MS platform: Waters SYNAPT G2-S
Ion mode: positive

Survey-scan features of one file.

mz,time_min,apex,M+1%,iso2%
441.116,3.20,6.2e4,20,3
308.104,3.20,4.2e4,-,-
123.044,3.20,2.7e4,7,-
419.134,3.20,2.6e4,21,-
309.110,3.20,1.8e4,15,-
267.102,3.20,1.5e4,18,-
457.086,3.20,1.5e4,20,8
107.049,3.20,1.5e4,8,-
133.065,3.20,1.3e4,9,-
365.102,3.20,1.2e4,23,-
147.044,3.20,9.4e3,-,-
372.238,3.28,1.2e4,21,-
507.113,3.31,1.2e4,21,-
401.175,3.35,8.7e3,19,-
239.139,3.38,2.0e4,13,-
134.097,3.38,1.0e4,-,-
150.092,3.53,1.3e4,-,-
216.138,3.55,5.2e4,14,-
245.096,3.55,2.8e4,11,-
201.115,3.55,1.3e4,15,-
519.113,3.60,2.7e4,25,6
175.148,3.60,1.9e4,14,-
409.183,3.60,1.9e4,21,5
271.060,3.60,9.7e3,13,-
133.102,3.60,7.9e3,-,-
303.132,3.75,1.3e4,-,-
270.170,3.77,9.5e4,14,-
252.160,3.77,6.9e4,-,-
292.152,3.77,3.6e4,15,-
177.128,3.77,1.7e4,13,-
234.149,3.85,1.8e4,16,-
323.059,3.88,1.2e4,14,5
397.183,4.08,2.6e4,18,-
195.138,4.08,1.2e4,14,-
275.091,4.44,1.8e4,15,-
299.055,4.44,9.0e3,16,-
255.065,4.52,2.1e4,16,-
445.113,4.72,1.3e4,22,4
269.081,4.72,1.0e4,14,-
251.162,5.36,3.6e4,-,-
259.097,5.44,7.2e4,-,-
149.060,5.44,1.7e4,-,-
489.102,5.46,2.8e4,-,-
705.382,5.53,4.7e4,34,14
374.254,5.56,2.6e4,20,-
344.152,5.60,9.0e3,-,-
301.071,5.71,1.1e4,-,-
244.154,5.73,9.4e3,-,-
398.254,5.80,1.7e4,-,-
394.149,5.83,2.7e4,-,-
1166.142,5.85,1.4e5,-,-
1166.707,5.85,3.3e4,-,-
1165.763,5.85,1.3e4,-,-
1097.259,5.85,1.2e4,-,-
1035.680,5.85,1.1e4,-,-
1096.666,5.85,1.1e4,-,-
1097.723,5.87,1.7e5,-,-
1097.782,5.87,1.7e5,5,-
1097.665,5.87,1.7e5,-,-
1036.739,5.87,1.6e5,5,9
1097.605,5.87,1.5e5,5,-
1036.795,5.87,1.5e5,-,-
1166.268,5.87,1.5e5,-,-
1097.842,5.87,1.5e5,-,-
1166.205,5.87,1.4e5,-,-
1166.330,5.87,1.4e5,5,8
1036.683,5.87,1.3e5,-,-
1166.393,5.87,1.3e5,-,-
1097.546,5.87,1.2e5,-,-
1097.900,5.87,1.2e5,-,-
1036.628,5.87,1.1e5,99,-
1166.080,5.87,1.1e5,4,-
982.174,5.87,1.0e5,7,12
1037.017,5.87,9.6e4,-,-
1097.959,5.87,9.0e4,-,-
1097.486,5.87,8.8e4,-,-
1036.572,5.87,8.8e4,144,-
1098.018,5.87,8.1e4,12,23
1166.018,5.87,7.6e4,117,-
1037.073,5.87,6.6e4,-,-
933.215,5.87,6.4e4,-,-
1166.582,5.87,6.3e4,-,-
1097.429,5.87,6.2e4,-,-
1165.955,5.87,6.1e4,187,-
1036.517,5.87,6.1e4,248,-
933.266,5.87,5.8e4,-,-
933.165,5.87,5.6e4,-,-
933.315,5.87,5.5e4,-,-
1098.077,5.87,5.3e4,18,36
933.114,5.87,5.1e4,-,-
1037.128,5.87,5.1e4,20,55
1166.642,5.87,4.6e4,-,-
1098.135,5.87,4.4e4,-,-
1097.370,5.87,4.2e4,-,-
933.366,5.87,4.2e4,-,-
982.016,5.87,4.0e4,-,-
933.065,5.87,4.0e4,-,-
1036.461,5.87,3.7e4,-,-
1165.892,5.87,3.6e4,23,-
982.596,5.87,3.3e4,-,-
933.416,5.87,3.2e4,-,-
933.015,5.87,3.0e4,61,-
1098.195,5.87,2.8e4,36,87
1097.310,5.87,2.6e4,-,-
888.824,5.87,2.3e4,-,-
932.965,5.87,2.2e4,114,-
888.872,5.87,2.1e4,-,-
1036.404,5.87,2.1e4,44,-
888.729,5.87,2.1e4,-,-
888.776,5.87,2.0e4,-,-
888.682,5.87,1.9e4,-,-
1165.833,5.87,1.8e4,-,-
1098.253,5.87,1.8e4,44,-
984.380,5.87,1.8e4,-,-
888.920,5.87,1.8e4,-,-
1038.905,5.87,1.7e4,-,-
1168.701,5.87,1.5e4,-,-
1038.794,5.87,1.5e4,192,-
1037.348,5.87,1.3e4,-,-
1038.684,5.87,1.3e4,156,-
888.632,5.87,1.2e4,114,-
935.265,5.87,1.2e4,-,-
932.914,5.87,1.2e4,-,-
984.222,5.87,1.2e4,-,-
1035.632,5.87,1.1e4,-,-
981.332,5.87,8.6e3,-,-
982.804,5.87,8.2e3,-,-
935.066,5.87,8.1e3,-,-
1170.080,5.88,9.2e4,10,-
1169.827,5.88,2.8e4,-,-
891.777,5.88,2.6e4,-,-
1100.133,5.88,2.2e4,-,-
1168.892,5.88,2.2e4,-,-
984.487,5.88,2.0e4,-,-
984.434,5.88,1.7e4,-,-
984.329,5.88,1.5e4,-,-
935.211,5.88,1.3e4,-,-
984.068,5.88,1.3e4,-,-
1036.353,5.88,1.2e4,-,-
851.331,5.88,1.0e4,-,-
935.164,5.88,9.8e3,-,-
1096.543,5.88,8.2e3,-,-
1040.294,5.90,1.4e5,-,-
1101.370,5.90,1.4e5,-,-
1040.239,5.90,1.3e5,-,-
1101.429,5.90,1.3e5,5,-
1101.488,5.90,1.3e5,-,-
1040.183,5.90,1.2e5,-,-
1101.311,5.90,1.2e5,7,7
1101.547,5.90,1.2e5,-,-
985.595,5.90,1.1e5,-,-
1170.205,5.90,1.1e5,-,-
1170.268,5.90,1.1e5,-,-
985.542,5.90,1.0e5,-,-
985.648,5.90,1.0e5,-,-
1170.143,5.90,1.0e5,-,-
1101.605,5.90,9.9e4,6,5
985.701,5.90,9.8e4,-,-
985.489,5.90,9.4e4,-,-
1170.330,5.90,9.3e4,-,-
1101.252,5.90,9.0e4,-,-
985.437,5.90,8.3e4,-,-
1101.194,5.90,8.0e4,14,-
985.753,5.90,7.5e4,-,-
985.806,5.90,7.2e4,-,-
936.365,5.90,6.2e4,-,-
936.315,5.90,6.2e4,-,-
936.265,5.90,6.0e4,-,-
936.415,5.90,5.8e4,-,-
936.465,5.90,5.8e4,-,-
985.383,5.90,5.5e4,-,-
1101.134,5.90,5.5e4,-,-
936.516,5.90,4.8e4,-,-
984.646,5.90,4.3e4,-,-
985.332,5.90,4.0e4,-,-
1169.893,5.90,4.0e4,201,-
1101.075,5.90,3.8e4,-,-
984.593,5.90,3.4e4,-,-
891.824,5.90,3.2e4,-,-
1100.251,5.90,3.2e4,-,-
985.277,5.90,3.0e4,-,-
891.872,5.90,3.0e4,-,-
985.173,5.90,2.9e4,-,-
1168.953,5.90,2.9e4,207,-
891.729,5.90,2.8e4,-,-
984.541,5.90,2.6e4,-,-
935.465,5.90,2.5e4,70,-
935.414,5.90,2.3e4,60,-
891.682,5.90,2.1e4,-,-
892.014,5.90,1.7e4,-,-
935.363,5.90,1.6e4,106,-
891.061,5.90,1.6e4,-,-
891.013,5.90,1.4e4,-,-
983.855,5.90,1.4e4,-,-
936.014,5.90,1.4e4,-,-
935.315,5.90,1.1e4,-,-
1042.348,5.90,9.4e3,-,-
851.241,5.90,8.6e3,-,-
1040.517,5.92,9.0e4,9,-
1100.545,5.92,8.8e4,-,-
1039.459,5.92,8.7e4,-,-
1100.603,5.92,8.5e4,-,-
1040.572,5.92,8.5e4,-,-
1100.486,5.92,7.9e4,-,-
1100.662,5.92,7.6e4,-,-
1039.404,5.92,7.5e4,-,-
1169.265,5.92,7.4e4,-,-
1100.722,5.92,7.3e4,-,-
1169.390,5.92,7.2e4,111,-
1100.427,5.92,7.1e4,-,-
1169.203,5.92,6.9e4,-,-
984.804,5.92,6.8e4,-,-
1039.348,5.92,6.8e4,101,-
1039.293,5.92,6.3e4,111,-
1100.781,5.92,6.2e4,109,-
984.856,5.92,6.2e4,92,-
1100.839,5.92,5.9e4,104,-
1169.140,5.92,5.9e4,-,-
984.909,5.92,5.9e4,80,-
984.751,5.92,5.7e4,-,-
1100.368,5.92,5.5e4,-,-
984.962,5.92,5.5e4,-,-
984.699,5.92,5.5e4,-,-
1039.737,5.92,5.2e4,143,-
1169.079,5.92,5.0e4,84,-
1039.237,5.92,4.7e4,158,-
985.015,5.92,4.3e4,72,-
1100.309,5.92,4.3e4,-,-
1100.898,5.92,4.1e4,-,-
1039.794,5.92,3.9e4,250,-
936.565,5.92,3.9e4,-,-
935.613,5.92,3.7e4,76,-
1100.957,5.92,3.7e4,-,-
985.066,5.92,3.5e4,75,-
1169.015,5.92,3.4e4,172,-
1169.702,5.92,3.4e4,-,-
935.514,5.92,3.2e4,-,-
1101.016,5.92,3.2e4,87,-
1039.183,5.92,3.2e4,272,-
935.563,5.92,3.2e4,59,-
935.764,5.92,3.1e4,57,-
935.664,5.92,3.1e4,115,-
935.714,5.92,3.1e4,161,-
985.119,5.92,3.0e4,67,-
1169.766,5.92,2.9e4,111,-
985.225,5.92,2.5e4,-,-
935.813,5.92,2.4e4,56,-
892.062,5.92,1.6e4,-,-
891.156,5.92,1.3e4,50,-
891.108,5.92,1.3e4,-,-
1099.667,5.92,1.2e4,-,-
890.966,5.92,1.2e4,104,-
1099.487,5.92,1.1e4,-,-
983.911,5.92,1.1e4,-,-
890.916,5.92,1.1e4,132,-
1099.309,5.92,1.1e4,116,-
1038.625,5.92,1.1e4,172,-
1168.271,5.92,1.0e4,-,-
1038.181,5.92,9.6e3,-,-
1167.893,5.92,7.9e3,-,-
1101.664,5.95,9.2e4,-,-
1101.723,5.95,8.1e4,-,-
1169.328,5.95,7.4e4,-,-
1040.628,5.95,6.5e4,-,-
1170.518,5.95,6.3e4,-,-
1170.580,5.95,5.8e4,12,-
1170.643,5.95,5.2e4,13,-
1101.900,5.95,4.8e4,-,-
1170.705,5.95,4.0e4,-,-
1169.640,5.95,3.5e4,-,-
1040.851,5.95,2.8e4,-,-
1040.905,5.95,1.9e4,30,-
1040.961,5.95,1.6e4,-,-
892.111,5.95,1.3e4,-,-
1099.541,5.95,1.1e4,-,-
1099.715,5.95,1.0e4,-,-
936.865,5.95,9.3e3,-,-
984.012,5.95,8.6e3,-,-
1038.239,5.95,8.3e3,146,-
1170.893,5.98,1.6e4,41,-
1039.237,6.08,6.1e4,-,-
1101.954,6.08,6.0e4,-,-
984.702,6.08,5.1e4,-,-
984.474,6.08,3.7e4,-,-
1172.453,6.08,3.0e4,-,-
936.209,6.08,2.6e4,-,-
1101.245,6.10,6.1e4,-,-
1097.546,6.10,5.8e4,-,-
1170.827,6.10,5.3e4,-,-
1166.449,6.10,5.1e4,-,-
1098.079,6.10,5.0e4,-,-
1101.168,6.10,4.9e4,-,-
1166.522,6.10,4.8e4,-,-
1169.888,6.10,4.4e4,-,-
985.962,6.10,4.3e4,-,-
1166.143,6.10,3.6e4,-,-
1039.181,6.10,2.8e4,-,-
1037.462,6.10,2.1e4,-,-
1103.651,6.10,1.8e4,-,-
1037.238,6.12,3.7e4,-,-
986.177,6.12,3.5e4,-,-
985.175,6.12,2.6e4,-,-
1099.424,6.12,2.6e4,-,-
1112.781,6.12,1.8e4,-,-
1166.956,6.12,1.4e4,-,-
1036.686,6.14,5.1e4,-,-
982.278,6.14,4.7e4,-,-
1112.424,6.14,3.9e4,-,-
1181.644,6.14,3.4e4,-,-
982.384,6.14,3.3e4,-,-
1050.295,6.14,2.4e4,-,-
985.857,6.15,5.0e4,-,-
1050.525,6.15,3.7e4,-,-
1181.774,6.15,3.6e4,-,-
1181.834,6.15,3.6e4,-,-
1169.975,6.15,2.7e4,-,-
1181.579,6.15,2.6e4,-,-
1100.068,6.15,2.2e4,-,-
1040.574,6.17,5.5e4,-,-
1112.321,6.17,4.2e4,-,-
995.175,6.17,2.1e4,-,-
1112.126,6.19,4.0e4,-,-
1050.746,6.19,3.8e4,-,-
1100.358,6.19,3.7e4,-,-
995.281,6.19,3.0e4,-,-
1098.708,6.19,2.6e4,-,-
1112.191,6.19,2.6e4,-,-
1182.019,6.19,2.6e4,-,-
1170.513,6.19,2.0e4,-,-
1170.581,6.19,1.7e4,-,-
1050.612,6.22,5.2e4,-,-
1181.716,6.22,4.4e4,-,-
1182.131,6.22,3.2e4,-,-
1040.009,6.22,3.1e4,-,-
1170.390,6.22,3.0e4,-,-
985.482,6.22,1.4e4,-,-
1170.141,6.25,5.8e4,-,-
1101.612,6.25,4.0e4,-,-
982.167,6.25,2.6e4,-,-
1050.964,6.25,9.6e3,-,-
1166.433,6.27,5.2e4,-,-
1181.966,6.27,3.5e4,-,-
1181.901,6.27,2.4e4,-,-
1169.454,6.27,1.8e4,-,-
1104.296,6.27,1.7e4,-,-
1169.274,6.27,1.5e4,-,-
1170.772,6.27,1.3e4,-,-
1097.600,6.28,3.2e4,-,-
1181.530,6.28,2.3e4,-,-
1170.205,6.28,2.0e4,-,-
1098.132,6.28,1.9e4,-,-
1101.716,6.28,1.9e4,-,-
1097.956,6.28,9.8e3,-,-
218.154,6.30,6.7e4,-,-
1112.617,6.30,1.7e4,-,-
1100.551,6.32,2.1e4,-,-
1036.730,6.34,2.4e4,-,-
1036.843,6.34,2.4e4,-,-
1050.406,6.34,1.7e4,-,-
1050.570,6.34,1.4e4,-,-
1181.700,6.35,2.9e4,-,-
1097.724,6.35,2.6e4,-,-
1112.079,6.35,2.2e4,-,-
1181.779,6.35,2.0e4,-,-
1039.399,6.35,1.1e4,-,-
1040.513,6.35,1.1e4,-,-
1097.777,6.35,1.1e4,-,-
1170.069,6.37,1.7e4,83,-
1170.198,6.37,1.1e4,-,-
936.454,6.37,8.5e3,-,-
1039.788,6.39,3.0e4,-,-
1101.249,6.39,2.8e4,-,-
1181.899,6.39,2.2e4,-,-
1170.379,6.39,2.1e4,-,-
1100.717,6.39,2.0e4,-,-
1097.796,6.39,1.8e4,-,-
1037.066,6.39,1.5e4,-,-
1181.507,6.39,1.4e4,-,-
1101.487,6.39,1.3e4,-,-
1181.586,6.39,1.1e4,-,-
1050.517,6.39,1.1e4,-,-
1039.672,6.39,1.0e4,198,-
1101.887,6.39,1.0e4,-,-
1050.350,6.39,1.0e4,-,-
1036.677,6.39,8.6e3,-,-
1170.335,6.40,1.8e4,-,-
1170.513,6.40,1.3e4,-,-
1170.133,6.48,1.7e4,-,-
1101.480,6.48,1.6e4,-,-
1040.398,6.48,1.5e4,-,-
1169.386,6.48,1.4e4,-,-
1170.206,6.48,1.4e4,-,-
1036.960,6.48,1.0e4,-,-
1050.624,6.48,9.7e3,-,-
985.897,6.50,3.8e4,-,-
1050.528,6.52,1.7e4,-,-
1050.402,6.52,1.4e4,-,-
151.112,6.75,3.1e4,-,-
382.259,6.79,1.3e4,-,-
346.168,6.80,1.1e5,16,-
